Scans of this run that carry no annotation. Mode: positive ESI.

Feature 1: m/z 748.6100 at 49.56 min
183.9958 100
185.0035 24
186.0078 9
364.2354 23
385.2423 9
730.5323 6

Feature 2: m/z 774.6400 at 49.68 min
184.0220 100
185.0101 15
186.0028 4
385.2758 2
390.2740 5
414.2441 3
633.5676 7
651.5676 3
731.5397 40

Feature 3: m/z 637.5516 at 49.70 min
135.1400 2
185.0778 3
289.2938 3
305.2498 8
307.2544 100
308.1711 2
309.1843 2
311.1736 9
313.2527 3
525.3826 3
563.5085 3
581.2657 52
582.2709 12
619.5506 25
620.4910 5
628.8786 8
629.5842 3

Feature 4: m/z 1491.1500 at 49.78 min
703.6203 52
718.6648 19
719.7454 19
720.7916 9
732.6897 11
744.7512 37
745.7389 30
746.7325 62
747.7217 49
758.6907 15
759.6494 16
760.6979 10
772.7231 15
773.7375 28
788.7423 72
802.7139 9
971.7169 100
1432.1327 10

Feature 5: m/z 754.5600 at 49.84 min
361.2592 6
362.2747 10
363.2735 6
390.2839 3
392.2980 23
393.2883 37
394.2832 21
418.3074 4
574.5950 3
613.5790 100
614.2379 3
736.6011 12

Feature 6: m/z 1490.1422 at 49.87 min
718.6509 12
719.4611 4
720.6944 24
730.7040 6
732.6773 24
744.6074 64
745.6923 5
746.6473 100
758.6622 43
760.6876 15
770.7710 6
772.6850 41
786.7042 6
912.7361 4
927.7573 8
929.7965 5
941.6738 5
1431.1853 14

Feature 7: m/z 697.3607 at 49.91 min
305.3008 16
323.3069 100
340.0669 25
641.5508 2
680.2525 79

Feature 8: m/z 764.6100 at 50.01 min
184.0724 100
185.0761 25
186.0768 10

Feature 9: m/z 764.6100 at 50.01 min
184.0172 100
185.0313 27
186.0310 12
378.2718 7
387.3378 2
404.3647 2
623.5532 10

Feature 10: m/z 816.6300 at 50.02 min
184.0082 100
185.0179 20
186.0248 5
385.2515 2
432.3027 12
631.5955 13
757.5453 7
773.5892 2
798.6964 2

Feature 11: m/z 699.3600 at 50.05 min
305.3244 11
306.3672 5
323.3213 63
324.3446 26
325.3210 35
340.0118 10
341.0368 6
341.9648 11
682.2617 100

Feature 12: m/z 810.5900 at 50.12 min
146.9809 17
184.0724 100
605.5469 7
627.5293 13
751.5205 2

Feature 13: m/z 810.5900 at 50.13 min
184.0469 25
627.5839 18
750.8878 5
751.6011 100

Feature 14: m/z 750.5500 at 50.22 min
184.0529 6
185.0168 2
359.2606 13
361.2783 17
364.2665 100
365.2376 5
366.2783 2
386.3594 2
387.3052 46
390.2994 61
392.3129 46
414.3552 2
609.5811 18
707.5402 23
732.5653 28

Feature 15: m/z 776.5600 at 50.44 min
184.0265 27
185.0038 5
385.2843 35
387.3112 4
390.2983 10
392.3175 100
591.5881 5
635.6122 6
732.5468 5
733.5554 7
758.5995 17

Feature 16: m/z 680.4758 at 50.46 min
184.0855 14
201.2191 4
254.1938 4
311.3381 62
323.2545 10
369.2875 11
370.3560 10
473.2802 3
500.6578 8
537.5701 7
539.5231 7
568.4567 12
620.5375 5
623.5949 14
624.4246 100
645.4789 3
662.4811 52
663.5877 15

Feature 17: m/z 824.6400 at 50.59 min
184.0132 100
185.0079 12
185.9711 2
625.5510 2
639.6169 4
681.6177 3
682.6027 3
683.6271 34
765.5350 4
807.6028 3

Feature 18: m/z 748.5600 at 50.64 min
184.0281 48
185.0216 11
186.0442 4
364.2634 10
385.2489 4
605.6066 9
606.6268 14
607.5891 100
608.3152 4
730.4760 2

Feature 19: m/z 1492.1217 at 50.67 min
605.7350 15
606.5776 18
705.7588 13
732.6091 43
733.5913 49
746.6500 100
747.6504 87
758.8026 11
760.6656 76
761.6451 74
772.7413 13
773.7338 11
774.7454 13
775.7655 13
788.7101 29
930.7961 10
971.5981 11
1434.2915 13

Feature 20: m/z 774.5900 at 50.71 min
184.0124 100
184.9733 10
186.0454 3
385.2732 5
390.2797 11
605.6812 4
631.6080 5
632.6244 8
633.6062 66
731.5475 14

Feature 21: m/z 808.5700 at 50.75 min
184.0063 100
526.3677 2
625.5880 7
628.6568 3
639.6541 5
646.6647 2
667.5939 10
748.7794 6
749.5688 43
750.5515 3
790.6555 9

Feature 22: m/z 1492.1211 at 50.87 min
605.5455 29
704.6597 4
720.6911 7
732.6697 41
734.6091 8
745.9895 11
746.6360 100
747.6685 10
758.7036 6
760.6385 69
772.7491 8
774.7318 15
788.7441 4
929.7089 4
943.7146 5
971.7460 7
972.7891 4
1433.2970 6

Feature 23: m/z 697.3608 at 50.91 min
305.2979 17
323.2854 100
339.9893 22
679.6793 10
680.3349 71

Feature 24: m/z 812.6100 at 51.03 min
184.0422 100
185.0162 8
627.5885 75
628.5887 4
629.6158 3
752.6000 21
753.5731 13
793.7639 3
794.7214 9

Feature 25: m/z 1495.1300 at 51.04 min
706.6719 12
707.5972 13
732.6648 11
733.6913 22
734.6206 85
735.6788 100
747.7352 12
748.6522 19
749.6455 17
760.6504 88
761.6132 100
762.6259 23
763.7083 17
774.6825 12
775.7190 13
788.7336 17
789.6960 25
1436.2058 10

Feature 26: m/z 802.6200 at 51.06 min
184.0486 100
185.0212 4
385.2666 3
418.3198 11
603.6516 7
617.5789 5
661.6342 5
759.5799 15
760.6430 2
784.7233 3

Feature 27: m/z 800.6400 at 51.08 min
183.9907 100
184.9916 17
185.9793 4
659.5970 9
677.6099 2
757.5284 23
782.6758 4

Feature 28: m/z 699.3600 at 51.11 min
281.3516 2
305.2986 10
306.3632 8
323.3641 74
324.3129 26
325.3041 36
340.0685 11
341.0739 8
342.0292 13
681.3566 11
682.3521 100
682.9892 2

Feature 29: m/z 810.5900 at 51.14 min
184.0112 79
184.9166 3
625.5576 10
627.5596 16
629.6384 2
655.5786 5
669.6242 7
750.5763 10
751.5598 100
752.5400 4

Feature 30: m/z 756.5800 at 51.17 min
184.0177 10
363.2821 17
364.2719 36
365.2795 28
366.2593 5
391.3348 2
392.2996 67
393.2913 100
394.2917 56
614.6447 2
615.5878 25
697.5506 16
738.6112 32

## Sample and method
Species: Homo sapiens
Acquired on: LTQ Orbitrap Velos
Preparation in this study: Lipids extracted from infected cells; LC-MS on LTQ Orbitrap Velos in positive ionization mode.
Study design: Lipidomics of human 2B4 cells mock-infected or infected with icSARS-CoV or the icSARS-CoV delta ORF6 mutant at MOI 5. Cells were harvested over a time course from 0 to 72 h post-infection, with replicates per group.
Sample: method: lipidomics, positive ionization, LTQ Orbitrap Velos; material: cells; treatment: icSARS-CoV infection; time: 48 h post-infection; dose: MOI 5; strain: 2B4
Data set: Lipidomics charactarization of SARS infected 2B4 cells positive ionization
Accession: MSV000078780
